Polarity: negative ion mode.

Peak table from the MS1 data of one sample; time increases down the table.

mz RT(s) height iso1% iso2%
146.944 167 1.0e1 - -
156.896 168 5.1e0 - -
116.931 169 2.3e1 - -
360.022 170 3.1e1 - -
405.001 170 2.2e1 - -
358.025 170 1.7e1 - -
451.043 171 1.5e1 - -
156.900 171 8.1e0 - -
197.050 172 5.7e1 - -
354.094 172 3.3e1 - -
531.005 172 2.6e1 - -
153.062 172 6.1e0 - -
626.972 173 9.1e0 - -
446.085 173 3.3e1 - -
137.013 174 4.9e1 - -
103.922 174 1.0e1 - -
373.050 174 2.1e1 - -
118.995 174 7.1e0 - -
112.984 175 6.1e0 - -
593.170 175 6.0e1 - -
134.992 175 1.0e1 - -
112.989 175 8.1e0 - -
565.049 176 9.2e0 - -
160.899 176 7.1e0 - -
463.057 177 4.1e1 - -
568.081 178 1.7e1 - -
178.979 178 7.4e0 - -
358.029 178 1.6e1 - -
472.147 179 2.5e1 - -
145.936 180 6.1e0 - -
206.981 181 1.4e1 - -
625.106 181 4.9e1 - -
101.943 181 4.1e0 - -
102.952 182 2.4e1 - -
429.138 183 1.5e1 - -
262.854 183 7.1e0 - -
655.193 183 1.3e1 - -
190.933 184 9.1e0 - -
128.932 184 5.1e0 - -
183.020 184 1.4e1 - -
